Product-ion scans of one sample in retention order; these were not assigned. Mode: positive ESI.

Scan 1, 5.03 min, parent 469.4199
mz:
280.2534 283.1649 391.3496 409.3660 427.3883 428.3567 469.4180
INTENSITY:
3 2 12 100 5 3 2

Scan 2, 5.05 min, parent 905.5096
mz:
283.0152 361.2733 515.4521 515.4897 626.5302 627.5406 628.5239 645.4785 720.5132 740.5155 843.3916 843.4385 845.4417 845.4650 847.6587 870.5582 888.3745 905.5071
INTENSITY:
1 1 18 1 4 1 3 6 5 1 1 2 1 2 1 1 5 100

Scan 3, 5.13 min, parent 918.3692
mz:
650.5212 783.2740 823.3057 858.5268 901.3467 918.3584
INTENSITY:
8 2 2 3 100 9

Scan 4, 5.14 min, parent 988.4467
mz:
88.1079 88.1152 517.4725 872.4581 888.3678 928.4828 928.5259 944.4139 988.4451
INTENSITY:
1 8 8 7 7 9 5 2 100

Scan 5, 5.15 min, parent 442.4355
mz:
59.0627 83.0836 88.1138 100.1122 102.1311 102.1378 165.0896 425.3161 425.3501 442.4404
INTENSITY:
73 6 24 21 19 6 11 6 21 100

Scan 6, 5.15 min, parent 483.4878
mz:
89.1129 100.1113 103.1330 132.1355 283.1691 384.3812 384.4339 425.3268 483.4885
INTENSITY:
10 85 15 35 26 69 10 21 100

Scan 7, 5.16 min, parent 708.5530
mz:
184.0751 186.0799 313.2728 318.2278 498.3482 517.4738 525.5084 567.5046 629.3532 638.4379 648.2379 649.4908 708.5548
INTENSITY:
21 1 1 1 1 12 3 1 1 1 1 1 100

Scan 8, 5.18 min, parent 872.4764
mz:
184.0732 223.9678 367.1908 457.1938 457.2083 503.1886 517.4725 518.4900 575.5033 649.5099 687.5327 687.6161 687.6424 755.6147 785.4420 809.7177 814.7015 872.4756
INTENSITY:
18 2 6 2 5 53 2 1 2 2 1 5 4 2 51 4 2 100

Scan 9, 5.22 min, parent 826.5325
mz:
184.0743 311.2578 313.2719 391.2847 419.3073 436.3371 436.3516 549.4893 567.4965 739.4532 746.5688 766.4566 766.5035 767.4729 794.9880 808.5805 808.6132 826.5320
INTENSITY:
9 38 49 10 8 5 12 100 22 15 74 6 11 8 5 30 5 71

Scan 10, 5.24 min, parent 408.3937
mz:
57.0733 71.0875 113.1341 121.0280 149.0240 167.0355 261.1470 279.1614 320.2947 391.2871 391.3670 408.3963
INTENSITY:
2 2 4 3 100 15 3 10 4 51 4 29

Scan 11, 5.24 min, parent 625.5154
mz:
55.0550 59.0666 117.0679 121.1037 131.0861 147.1149 203.1789 243.1534 265.2555 339.2859 393.3027 495.3956 527.3730 608.4677 625.5159
INTENSITY:
1 2 1 2 1 1 3 2 1 12 1 6 1 3 100

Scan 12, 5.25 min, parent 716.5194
mz:
104.1029 184.0697 311.2518 337.2723 519.4345 572.3761 573.4883 601.5288 608.4775 630.4496 631.4229 631.4550 657.3890 681.4750 699.4883 699.5479 716.5229
INTENSITY:
2 11 2 3 3 12 100 9 9 5 4 23 17 3 10 3 46

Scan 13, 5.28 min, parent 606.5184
mz:
184.0694 413.2689 571.3077
INTENSITY:
76 57 100

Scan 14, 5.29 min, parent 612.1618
mz:
184.0800 186.0817 207.0344 223.0615 265.0185 267.0074 281.0502 281.0850 297.0834 299.0650 355.0718 357.0698 371.1166 487.0577 594.4464 594.4800 595.1318 595.1558
INTENSITY:
8 8 26 47 7 5 87 5 40 16 100 16 14 21 7 5 39 5

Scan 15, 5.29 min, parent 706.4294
mz:
104.1113 124.9961 184.0730 184.0954 185.0773 185.0943 186.0809 367.3685 523.4995 527.5099 543.2982 565.4998 587.3304 590.3925 646.4142 646.4371 647.4966 706.4285
INTENSITY:
5 3 60 3 8 2 4 3 5 2 3 7 7 10 3 4 7 100

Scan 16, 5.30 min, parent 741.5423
mz:
184.0730 313.2870 350.3424 351.3463 460.2643 505.1859 558.4667 558.4843 598.4858 600.5071 608.4529 609.4934 656.4594 682.4190 682.4535 682.4824 724.4919 724.5059
INTENSITY:
20 26 27 14 14 46 11 11 100 20 12 32 17 17 53 93 46 31

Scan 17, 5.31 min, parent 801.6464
mz:
149.0252 184.0742 392.2909 393.2839 394.2999 444.2165 503.2847 617.4429 618.4481 700.5024 739.4754 739.5014 742.4415 742.4523 742.4772 771.5054 783.6675 801.6381
INTENSITY:
1 17 1 1 1 1 1 1 1 1 2 3 1 1 1 1 1 100

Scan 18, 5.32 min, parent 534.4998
mz:
59.0655 88.0774 88.1134 100.1104 143.1183 143.1575 144.1132 363.1812 364.1752 370.2498 397.0402 427.0847 439.1260 457.1493 461.4142 517.2325 534.4983
INTENSITY:
13 3 31 4 9 5 6 3 4 7 8 6 8 6 12 9 100

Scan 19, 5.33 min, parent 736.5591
mz:
184.0737 595.4741 678.5051
INTENSITY:
19 20 100

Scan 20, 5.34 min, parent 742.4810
mz:
184.0770 287.2318 341.3125 352.3557 361.2822 382.2221 421.2625 513.4099 537.4925 563.4459 599.5057 601.4564 627.5211 627.5397 683.4001 683.4725 724.5325 725.5081
INTENSITY:
3 7 6 19 9 6 2 7 3 3 100 8 11 19 6 16 4 17

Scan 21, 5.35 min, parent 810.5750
mz:
339.2896 625.5187 669.4877
INTENSITY:
9 100 11

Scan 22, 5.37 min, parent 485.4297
mz:
59.0631 83.0293 88.1125 178.1224 424.9796 485.4324
INTENSITY:
24 1 1 3 4 100

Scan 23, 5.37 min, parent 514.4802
mz:
86.0372 88.1139 142.0817 327.2058 328.2017 413.2744 432.5123 454.3559 496.3076 514.4759
INTENSITY:
1 30 1 2 3 2 3 3 2 100

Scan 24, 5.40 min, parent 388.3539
mz:
88.1141 95.0838 101.0610 111.0452 129.0559 133.0851 147.0682 241.1852 249.2610 259.1889 267.2663 284.2953 344.3056 344.3227 371.1017 371.2259 371.3181 388.3559
INTENSITY:
6 6 4 4 16 4 8 10 4 19 38 100 4 21 16 17 45 87

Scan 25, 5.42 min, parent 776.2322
mz:
184.0728 223.0634 267.0008 281.0504 297.0828 341.0191 355.0705 371.1011 429.0872 445.1206 503.1104 589.5203 590.5318 591.5350 593.4609 717.4471 741.2073 776.2318
INTENSITY:
13 6 8 15 5 18 36 33 18 21 12 4 5 16 8 8 8 100

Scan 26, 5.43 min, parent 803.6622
mz:
184.0730 285.2440 301.1429 313.2715 413.2665 509.4940 527.5029 706.5812 786.5410 803.6624
INTENSITY:
10 5 3 3 100 14 15 15 9 38

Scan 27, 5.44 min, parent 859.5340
mz:
207.9970 301.1443 413.2652 469.3356 469.3689 519.5005 625.5175 674.5143 772.5004 796.6670 799.5391 801.6736 842.5102 859.5371
INTENSITY:
2 1 66 14 7 5 2 3 4 1 2 4 1 100

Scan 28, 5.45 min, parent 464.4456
mz:
74.0985 141.1595 149.0257 163.1082 165.0915 171.1439 264.2659 289.1765 339.3383 411.3597 429.3740 447.3456 447.3620 447.4192 464.4407
INTENSITY:
8 2 4 2 13 2 17 3 5 2 100 6 7 9 22

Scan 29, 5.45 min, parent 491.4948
mz:
58.0689 83.0871 84.0883 100.1129 101.1146 149.0200 165.0910 165.1045 166.0980 335.3331 352.3620 392.2680 392.2936 418.4017 430.3631 431.3082 474.4737 491.4922
INTENSITY:
1 4 2 39 13 1 4 1 2 2 2 1 3 10 1 3 6 100

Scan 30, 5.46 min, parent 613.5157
mz:
59.0638 117.0767 132.1419 135.1149 147.1127 221.0804 223.0574 281.0406 281.0545 298.1010 327.2885 356.0661 519.4901 554.4243 613.5167
INTENSITY:
2 2 1 1 1 1 1 1 1 1 12 5 2 1 100

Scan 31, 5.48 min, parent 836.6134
mz:
184.0733 651.5337 695.5018 778.5337 836.6187
INTENSITY:
3 100 10 25 14

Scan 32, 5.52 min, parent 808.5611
mz:
184.0733 207.9979 262.0492 264.2703 530.5287 532.5411 548.5369 601.5190 623.5020 667.4716 710.5924 721.4562 723.5414 726.5024 728.6028 765.4402 790.5593 808.5696
INTENSITY:
8 7 2 8 5 2 10 4 31 6 44 3 2 5 11 2 2 100

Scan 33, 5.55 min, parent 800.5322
mz:
149.0220 184.0721 264.2691 391.2804 392.2924 393.2873 601.5209 602.5798 615.5286 617.4589 617.5067 620.5991 741.4481 741.4957 742.5189 782.6418 782.6713 800.5237
INTENSITY:
2 3 2 3 4 2 1 1 9 14 3 6 11 2 2 8 3 100

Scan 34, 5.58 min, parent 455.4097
mz:
55.0542 88.1100 101.0597 129.0577 414.2661 437.3933
INTENSITY:
3 5 9 9 100 13

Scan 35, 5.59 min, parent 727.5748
mz:
86.0972 125.0004 146.9839 184.0739 519.4935 522.4601 543.4244 543.4426 544.4386 544.5060 601.5106 667.4277 668.4353 668.4954 709.5781 725.2294 725.2579 727.5699
INTENSITY:
1 1 2 36 1 4 1 1 10 1 4 4 17 2 2 1 2 100

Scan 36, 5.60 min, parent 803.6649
mz:
184.0729 301.1457 413.2648 519.4974 618.5378 620.4765 716.5287 744.4584 803.6575
INTENSITY:
21 3 100 2 4 13 3 12 84

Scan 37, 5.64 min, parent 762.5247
mz:
577.5182 621.4876 704.5233 762.5208
INTENSITY:
100 30 2 50

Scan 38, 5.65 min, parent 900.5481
mz:
184.0750 519.4732 531.2233 531.2487 600.5315 601.4946 601.5153 601.5392 603.5309 623.5388 715.5643 717.4810 841.4789 842.6219 883.5768 883.7485 883.7820 900.5452
INTENSITY:
2 1 2 1 1 2 4 3 2 4 1 17 12 1 2 1 2 100

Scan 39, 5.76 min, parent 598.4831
mz:
122.0288 123.1175 239.2350 314.2467 342.2423 342.2612 360.2573 360.2750 378.3389 442.9662 444.3818 534.4572 547.4531 563.4570 563.5190 581.4346 581.4634 598.4883
INTENSITY:
7 5 3 8 20 7 17 3 16 4 20 15 35 8 9 6 20 100

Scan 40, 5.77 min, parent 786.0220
mz:
184.0733 601.5171 645.5016 661.1183
INTENSITY:
20 100 3 2

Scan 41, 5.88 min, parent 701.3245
mz:
184.0735 252.2649 264.2621 265.2742 311.2589 339.2941 503.5011 505.5192 520.5151 521.5098 539.5183 603.5323 682.5643 683.5569 699.3259
INTENSITY:
100 3 9 12 2 2 4 4 5 26 2 2 12 74 4

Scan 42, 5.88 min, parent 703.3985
mz:
86.0982 125.0005 166.0626 184.0734 184.8571 184.9634 185.0656 185.1683 626.4890 685.5628 701.3312
INTENSITY:
4 10 2 100 7 7 4 6 2 21 11

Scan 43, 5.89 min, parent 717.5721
mz:
184.0727 185.0761 236.2426 237.2406 264.2673 265.2729 506.4907 507.4983 519.4948 521.4992 536.5062 537.5093 574.4899 575.4891 576.4954 602.5226 699.5577 717.5798
INTENSITY:
35 2 4 5 7 6 2 2 19 2 5 21 7 5 22 23 61 100

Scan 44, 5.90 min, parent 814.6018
mz:
184.0729 627.5328 628.5386 629.5472 673.5159 756.5524
INTENSITY:
8 3 6 100 10 32

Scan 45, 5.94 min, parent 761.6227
mz:
125.0003 184.0737 185.0771 576.5079 604.5386 620.4781 620.5286 703.5745 759.1583
INTENSITY:
2 100 13 7 6 4 4 67 3

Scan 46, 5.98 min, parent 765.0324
mz:
337.2733 338.2769 603.5331 623.5016 624.5053 706.5370 765.0293
INTENSITY:
11 4 2 79 100 2 4

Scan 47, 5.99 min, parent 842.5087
mz:
184.0734 239.9806 361.2744 502.2932 603.5340 625.5146 644.6010 653.5527 655.5577 656.5639 657.5707 662.6099 680.6178 701.5357 762.6417 784.5733 824.6620 842.5074
INTENSITY:
7 5 3 4 3 2 3 7 6 7 19 8 2 2 4 6 13 100

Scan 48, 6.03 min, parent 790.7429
mz:
184.0729 369.3520 404.3886 591.5305 603.5322 604.5347 605.5416 649.5187 707.5370 732.5519 788.0453
INTENSITY:
67 59 21 2 11 14 91 100 5 48 2

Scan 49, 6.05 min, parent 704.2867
mz:
124.9999 184.0733 185.0761 686.5681
INTENSITY:
2 100 16 5

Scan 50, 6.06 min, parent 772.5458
mz:
184.0731 265.2539 336.2896 339.2894 385.2738 386.2489 387.2902 388.2608 419.2557 434.2677 506.2908 508.2880 587.5407 631.5063 754.5293 772.5394
INTENSITY:
2 1 7 40 19 1 2 9 1 3 2 2 3 7 2 100

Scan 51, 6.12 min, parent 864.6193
mz:
184.0740 679.5659 723.5337 806.5691
INTENSITY:
12 38 17 100

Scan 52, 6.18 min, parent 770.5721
mz:
184.0735 311.2585 313.2740 337.2729 339.2892 573.4883 579.5371 580.5374 581.5417 591.4980 627.5341 711.4364 752.5935 753.5518 770.5682
INTENSITY:
16 7 1 9 1 17 1 2 8 11 2 2 1 1 100

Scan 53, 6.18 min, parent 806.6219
mz:
86.0984 125.0005 166.0634 184.0733 184.8573 184.9630 185.0660 185.1686 478.3284 496.3391 550.3286 623.5010 803.9958
INTENSITY:
5 12 3 100 5 5 2 4 3 6 4 3 18

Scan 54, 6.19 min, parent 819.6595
mz:
184.0735 639.5498 657.5649 732.5528 801.6055
INTENSITY:
13 2 2 100 2

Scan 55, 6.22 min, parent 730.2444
mz:
125.0003 184.0732 185.0765 250.2508 308.2939 310.3106 339.2883 531.5417 532.5118 550.5231 588.5086 589.5284 604.5394 711.5706 712.5769
INTENSITY:
3 100 13 2 35 9 3 2 6 7 2 3 2 3 31

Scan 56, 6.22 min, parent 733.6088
mz:
86.0978 125.0007 184.0733 185.0757 497.3401 731.2169
INTENSITY:
4 10 100 43 2 11

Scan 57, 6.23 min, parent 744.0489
mz:
184.0726 546.5348 547.4719 547.5284 564.5319 582.5461 602.5182 603.5305 628.5411 629.5373 708.5789 709.5753 726.5547 726.5927 732.5574 733.5528 733.5731 744.0479
INTENSITY:
100 10 12 10 34 52 21 41 11 15 19 21 10 33 20 13 9 15

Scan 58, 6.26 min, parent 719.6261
mz:
125.0006 184.0742 185.0772 186.0785 550.4962 576.5058 577.5113 578.5173 604.5363 701.5822
INTENSITY:
3 100 29 13 2 7 6 50 24 5

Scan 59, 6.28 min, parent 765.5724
mz:
623.5016 624.5053
INTENSITY:
10 100

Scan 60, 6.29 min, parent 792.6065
mz:
184.0737 605.5495 606.5530 607.5557 650.5209 651.5256
INTENSITY:
3 16 23 100 3 24

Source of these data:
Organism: Mus musculus
Enos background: +/+
Material: sciatic nerve
Health: diabetic
Genotype: db/db
Dataset: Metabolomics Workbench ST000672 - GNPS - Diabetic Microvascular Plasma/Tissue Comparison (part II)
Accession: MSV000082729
